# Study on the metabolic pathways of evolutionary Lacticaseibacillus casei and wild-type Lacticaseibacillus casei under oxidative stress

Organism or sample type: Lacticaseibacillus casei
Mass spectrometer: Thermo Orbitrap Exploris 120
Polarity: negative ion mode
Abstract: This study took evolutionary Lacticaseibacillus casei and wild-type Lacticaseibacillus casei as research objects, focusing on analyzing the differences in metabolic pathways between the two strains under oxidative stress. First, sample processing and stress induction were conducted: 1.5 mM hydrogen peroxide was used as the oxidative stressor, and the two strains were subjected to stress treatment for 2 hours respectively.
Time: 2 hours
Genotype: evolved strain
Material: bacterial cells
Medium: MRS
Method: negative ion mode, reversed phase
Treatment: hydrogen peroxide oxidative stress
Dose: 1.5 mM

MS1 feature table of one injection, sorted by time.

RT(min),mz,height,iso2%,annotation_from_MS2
3.26,89.0244,2.5e7,-,
3.26,558.2786,8.7e6,5,C24H40N5O10-
3.26,772.3487,3.7e6,15,
3.27,328.1515,1.6e7,2,C14H22N3O6-
3.27,642.3109,8.6e6,7,C27H44N7O11-
3.27,89.0244,2.5e7,-,
3.27,672.3372,9.7e6,8,C32H46N7O9-
3.27,604.2476,9.0e6,6,C24H38N5O13-
3.28,576.2713,8.5e6,7,
3.28,227.1038,1.5e7,1,C10H15N2O4-
3.28,703.3063,1.0e7,9,
3.28,671.3376,4.5e6,-,
3.28,261.1246,3.5e6,-,C14H17N2O3-
3.29,872.4387,3.5e6,-,
3.30,584.3052,7.9e6,7,C25H42N7O9-
3.30,610.3210,6.9e6,6,C27H44N7O9-
3.31,453.1990,3.0e7,4,
3.32,286.1773,1.5e7,2,
3.32,583.2737,7.1e6,6,C25H39N6O10-
3.33,681.3582,8.7e6,-,
3.34,505.1976,5.1e6,-,C20H33N4O9S-
3.34,527.2838,3.8e6,4,C23H39N6O8-
3.35,602.2836,1.0e7,8,C29H40N5O9-
3.35,583.3099,8.2e6,-,C26H43N6O9-
3.36,523.2525,1.3e7,4,C23H35N6O8-
3.36,740.3958,9.3e6,10,
3.36,553.2995,5.4e6,-,
3.37,610.3209,4.8e6,-,C27H44N7O9-
3.37,945.4329,4.3e6,15,
3.37,89.0244,2.4e7,-,C3H5O3-
3.37,794.3694,3.7e6,11,
3.39,456.2465,6.2e6,-,C20H34N5O7-
3.39,370.1621,4.9e6,-,C16H24N3O7-
3.39,499.2049,1.3e7,4,
3.40,383.2300,2.3e7,3,C18H31N4O5-
3.40,626.3160,3.6e6,-,C27H44N7O10-
3.41,594.3261,6.5e6,6,C27H44N7O8-
3.42,241.1195,8.6e6,-,C11H17N2O4-
3.42,261.0882,7.6e6,-,
3.42,595.2739,4.0e6,7,C26H39N6O10-
3.42,453.1993,1.3e7,4,C20H29N4O8-
3.42,713.8171,9.0e6,-,
3.42,485.2257,4.7e6,-,C21H33N4O9-
3.43,612.3366,1.9e7,7,C27H46N7O9-
3.43,356.1463,7.8e6,2,C15H22N3O7-
3.43,844.4072,4.5e6,-,
3.43,275.1039,4.0e6,-,C14H15N2O4-
3.46,89.0244,2.4e7,-,C3H5O3-
3.46,650.3888,2.1e7,8,
3.47,298.1410,4.0e6,-,C13H20N3O5-
3.47,569.2946,5.7e6,7,C25H41N6O9-
3.48,89.0244,2.5e7,-,C3H5O3-
3.48,537.3046,1.5e7,5,C25H41N6O7-
3.49,608.3418,4.8e6,7,C28H46N7O8-
3.49,241.1195,3.8e7,1,C11H17N2O4-
3.49,574.3362,1.0e7,7,C28H44N7O6-
3.49,466.2309,3.8e6,-,C21H32N5O7-
3.51,395.1937,1.2e7,3,C18H27N4O6-
3.51,682.3787,1.6e7,8,C31H52N7O10-
3.51,370.1620,8.6e6,3,C16H24N3O7-
3.52,630.2997,7.3e6,9,C27H44N5O12-
3.52,633.3259,9.7e6,8,C30H45N6O9-
3.52,762.4164,4.0e6,9,
3.53,548.2367,3.8e6,6,C25H34N5O9-
3.54,753.3796,1.1e7,9,C33H53N8O12-
3.54,512.2729,7.8e6,4,C23H38N5O8-
3.55,89.0244,2.5e7,-,C3H5O3-
3.55,75.0088,3.8e6,-,
3.55,314.2087,3.5e6,-,C15H28N3O4-
3.56,241.1194,1.2e8,1,C11H17N2O4-
3.56,483.2463,1.4e7,4,
3.56,300.1930,5.5e6,-,C14H26N3O4-
3.56,277.0962,5.1e6,33,
3.56,165.0194,4.4e6,-,
3.57,425.2770,5.3e6,3,C21H37N4O5-
3.57,158.0824,4.8e6,-,C7H12NO3-
3.57,774.3321,4.6e6,12,C35H48N7O13-
3.57,666.3474,1.9e7,7,C30H48N7O10-
3.58,655.2376,6.5e6,8,C30H35N6O11-
3.60,730.3790,4.7e6,9,C35H52N7O10-
3.61,489.2722,1.1e7,5,C25H37N4O6-
3.61,338.1724,3.9e6,-,C16H24N3O5-
3.61,191.0198,3.6e6,-,Citric acid; C6H8O7 [M-H]-
3.63,158.0824,2.1e7,-,C7H12NO3-
3.64,172.0980,4.8e6,-,
3.65,551.3204,5.1e6,5,
3.66,275.1038,2.8e7,1,
3.66,89.0245,2.3e7,-,C3H5O3-
3.66,230.1035,3.8e6,-,
3.67,75.0088,3.7e6,-,
3.68,494.2623,2.3e7,5,C23H36N5O7-
3.68,487.3060,4.8e6,27,
3.68,131.0714,7.9e7,1,C6H11O3-
3.68,763.3978,4.5e6,11,
3.69,75.0087,3.7e6,-,
3.70,172.0980,1.2e7,-,
3.70,340.1878,5.1e6,-,C16H26N3O5-
3.70,376.1645,3.8e6,29,
3.71,749.3523,7.1e6,12,C38H49N6O10-
3.71,503.2879,4.1e6,5,C26H39N4O6-
3.71,807.4238,6.0e6,12,
3.72,314.1149,4.8e6,3,
3.73,756.3945,2.4e7,12,
3.73,556.3146,7.7e6,7,
3.74,851.4503,6.3e6,13,
3.74,202.1086,1.1e7,-,C9H16NO4-
3.74,75.0088,3.7e6,-,
3.75,634.3255,6.5e6,9,C34H44N5O7-
3.76,895.4766,5.4e6,14,
3.76,494.2624,5.0e6,4,C23H36N5O7-
3.77,192.0667,3.6e7,1,
3.77,352.9082,3.9e6,94,
3.78,939.5025,3.5e6,16,
3.78,75.0088,4.0e6,-,
3.79,528.2830,3.9e7,5,C27H38N5O6-
3.79,89.0244,2.3e7,-,C3H5O3-
3.81,819.4263,1.8e7,15,
3.82,75.0088,3.7e6,-,
3.82,206.0824,1.0e7,-,N-acetylphenylalanine; C11H13NO3 [M-H]-
3.82,612.2891,8.9e6,8,C27H42N5O11-
3.85,165.0558,2.8e7,-,
3.85,236.0929,8.3e6,-,
3.85,289.9207,3.6e6,65,
3.85,199.8051,6.9e6,22,
3.88,89.0244,2.3e7,-,
3.88,197.8081,1.5e7,-,
3.88,195.8111,1.2e7,-,
3.88,75.0088,3.7e6,-,
3.88,580.2053,3.4e6,5,C28H30N5O9-
3.91,887.4681,4.6e6,16,
3.98,187.0977,8.0e6,1,C9H15O4-
4.06,89.0244,2.1e7,-,C3H5O3-
4.09,193.0508,4.0e6,-,C10H9O4-
4.09,75.0088,3.5e6,-,
4.11,89.0244,2.0e7,-,C3H5O3-
4.17,253.0506,7.1e7,2,
4.17,75.0087,3.5e6,-,
4.18,89.0244,2.0e7,-,C3H5O3-
4.26,89.0244,1.8e7,-,
4.31,89.0244,1.7e7,-,C3H5O3-
4.35,87.0088,3.5e6,-,C3H3O3-
4.38,243.0664,5.6e6,2,C14H11O4-
4.40,116.9286,8.8e6,-,
4.43,100.9336,5.6e6,-,
4.44,116.9285,1.1e7,-,
4.45,269.0455,7.5e7,2,C15H9O5-
4.45,242.1763,7.0e6,-,C13H24NO3-
4.45,87.0087,3.5e6,-,C3H3O3-
4.46,89.0244,1.6e7,-,
4.47,116.9285,1.4e7,-,
4.47,100.9336,7.1e6,-,
4.48,329.2333,2.3e7,3,
4.52,89.0244,1.5e7,-,
4.59,116.9285,2.2e7,-,
4.59,144.9235,5.2e6,-,
4.60,987.5175,3.5e6,17,
4.63,100.9336,1.1e7,-,
4.64,89.0245,1.3e7,-,
4.67,89.0244,1.3e7,-,
4.70,116.9285,3.1e7,1,
4.76,453.2859,3.8e6,5,
4.77,221.0820,1.9e7,1,
4.83,339.1998,6.5e6,-,
4.92,134.8947,4.4e6,-,
4.98,313.2385,2.6e7,2,C18H33O4-
5.04,293.1759,1.1e7,2,
5.07,311.2229,6.9e6,2,C18H31O4-
5.16,216.8538,9.2e6,-,
5.18,227.1078,3.9e6,-,C15H15O2-
5.23,483.2729,3.9e6,-,LPG 16:0; C22H45O9P [M-H]-
5.24,134.8947,5.6e6,-,
5.25,313.2385,2.4e7,2,C18H33O4-
5.28,101.9338,3.5e6,-,
5.32,117.9287,6.2e6,-,
5.34,101.9338,4.0e6,-,
5.34,116.9285,5.3e7,-,
5.34,134.8947,6.6e6,-,
5.42,101.9338,4.0e6,-,
5.44,101.9338,3.9e6,-,
5.50,315.2540,2.1e7,2,
5.50,101.9337,4.2e6,-,
5.53,116.9285,5.2e7,-,
5.53,100.9336,4.0e7,-,
5.53,144.9235,1.9e7,-,
5.53,115.9207,6.5e6,-,
5.53,101.9337,4.9e6,-,
5.62,134.8946,4.9e6,-,
5.62,269.1546,1.4e7,2,C18H21O2-
5.63,101.9337,4.6e6,-,
5.63,873.1007,4.2e6,11,
5.67,101.9337,4.8e6,-,
5.67,937.1132,4.0e6,11,
5.69,101.9337,4.4e6,-,
5.70,295.2278,4.8e6,3,
5.72,101.9337,4.5e6,-,
5.73,101.9337,4.9e6,-,
5.77,197.8080,2.5e7,-,
5.77,199.8050,1.2e7,-,
5.78,134.8946,5.6e6,-,
5.79,100.9336,4.6e7,-,
5.79,195.8110,2.0e7,-,
5.79,101.9337,5.2e6,-,
5.87,116.9285,3.9e7,-,
5.88,101.9337,5.1e6,-,
5.91,101.9337,5.0e6,-,
5.94,101.9338,5.1e6,-,
5.94,134.8947,4.1e6,-,
5.96,101.9338,5.2e6,-,
6.01,101.9338,7.5e6,-,
6.02,100.9336,6.9e7,-,
6.02,144.9234,3.2e7,-,
6.02,115.9207,9.5e6,-,
6.02,134.8946,5.3e6,-,
6.02,98.9392,3.5e6,-,
6.02,145.9236,3.4e6,-,
6.03,283.1703,3.8e7,2,C19H23O2-
6.06,311.2016,4.1e7,3,
6.09,250.1449,7.1e6,-,
6.15,116.9285,3.3e7,-,
6.15,144.9234,2.5e7,-,
6.15,299.2592,1.4e7,2,
6.15,134.8946,5.1e6,-,
6.17,112.9856,3.7e6,-,C2H2NaO4-
6.23,144.9235,2.6e7,-,
6.30,116.9285,3.4e7,-,
6.30,144.9234,2.7e7,-,
6.32,144.9234,2.8e7,-,
6.33,116.9285,3.5e7,-,
6.35,144.9234,3.0e7,-,
6.36,116.9285,3.5e7,-,
6.36,144.9234,3.0e7,-,
6.36,134.8946,5.7e6,-,
6.36,98.9391,3.6e6,-,
6.38,145.9236,3.5e6,-,
6.38,112.9857,3.4e6,-,
6.38,116.9285,3.5e7,-,
6.42,112.9856,4.0e6,-,
6.42,145.9236,3.6e6,-,
6.43,356.1865,8.0e6,3,C21H26NO4-
6.43,100.9336,6.9e7,3,
6.43,134.8946,6.3e6,-,
6.43,98.9391,3.5e6,-,
6.47,325.2173,1.8e7,3,C22H29O2-
6.47,134.8946,7.2e6,-,
6.51,351.2027,6.6e6,6,C16H31O8-
6.51,363.2026,1.8e7,6,
6.52,353.1739,4.3e6,38,
6.60,98.9391,4.1e6,-,
6.61,98.9392,4.1e6,-,
6.62,100.9336,8.0e7,-,
6.67,145.9236,4.1e6,-,
6.67,101.9337,9.1e6,-,
6.71,98.9392,4.2e6,-,
6.72,339.2330,6.0e6,4,
6.72,145.9237,3.9e6,-,
6.73,101.9338,9.3e6,-,
6.75,98.9392,4.5e6,-,
6.78,100.9336,8.4e7,-,
6.80,98.9392,4.6e6,-,
6.80,145.9236,4.4e6,-,
6.87,98.9392,4.6e6,-,
6.89,98.9392,4.7e6,-,
6.92,145.9237,4.9e6,-,
6.94,102.9320,3.7e6,-,
6.96,100.9336,1.4e8,-,
6.96,101.9338,1.5e7,1,
6.96,98.9392,7.2e6,-,
6.96,312.8363,5.4e6,-,
6.96,144.9235,5.9e7,1,
6.96,116.9286,4.6e7,-,
6.96,115.9208,1.4e7,3,
6.96,145.9237,6.7e6,-,
6.96,117.9287,5.4e6,-,
6.97,379.1583,9.0e6,5,
6.98,134.8947,2.0e7,-,
6.98,136.8917,6.5e6,-,
7.00,112.9857,7.8e6,-,
7.01,373.1987,3.8e6,-,
7.01,379.2339,7.7e8,6,C18H35O8-
7.01,369.2053,1.8e8,38,
7.01,333.2288,1.6e8,6,C17H33O6-
7.01,433.1541,9.8e6,12,
7.02,115.9207,1.0e7,-,
7.04,116.9286,3.7e7,-,
7.07,98.9392,5.1e6,-,
7.08,144.9235,4.1e7,-,
7.08,145.9236,4.9e6,-,
7.08,101.9338,1.1e7,-,
7.09,145.9236,4.5e6,-,
7.12,145.9236,4.4e6,-,
7.17,98.9392,4.7e6,-,
7.20,98.9392,4.9e6,-,
7.21,383.1895,4.6e6,5,
7.22,144.9235,3.9e7,-,
7.22,101.9338,1.1e7,-,
7.22,98.9392,4.8e6,-,
7.22,116.9285,3.9e7,-,
7.23,145.9236,4.8e6,-,
7.26,117.9287,5.0e6,-,
7.28,116.9285,4.2e7,-,
7.30,265.1479,6.0e6,5,C12H25O4S-
7.31,98.9392,4.3e6,-,
7.36,340.8593,1.0e7,77,
7.36,146.9235,7.1e6,41,
7.36,192.9289,6.8e6,37,
7.36,102.9336,4.2e6,-,
7.41,174.9562,1.0e7,1,
7.41,246.8865,4.7e6,-,
7.42,89.0244,4.9e6,-,
7.43,101.9338,4.9e6,-,
7.43,114.9341,7.2e6,-,
7.44,116.9285,1.5e8,-,
7.45,134.8947,9.3e6,-,
7.45,100.9336,4.4e7,-,
7.46,297.7334,4.8e6,47,
7.46,295.7364,4.0e6,-,
7.47,116.9285,1.8e8,3,
7.47,114.9341,9.6e6,-,
7.47,214.8594,3.8e6,-,
7.47,216.8538,3.6e7,-,
7.47,117.9287,2.1e7,-,
7.47,217.8540,8.9e6,2,
7.47,234.8200,7.6e6,-,
7.47,316.7790,6.2e6,22,
7.48,112.9856,1.6e7,-,
7.48,200.8589,4.7e6,-,
7.49,112.9856,1.5e7,-,
7.61,100.9337,4.1e6,-,
7.72,116.9285,1.2e7,-,
7.73,116.9286,1.1e7,-,
7.73,89.0244,1.0e7,-,
7.84,89.0244,1.2e7,-,
7.93,89.0244,1.3e7,-,
7.95,89.0244,1.4e7,-,
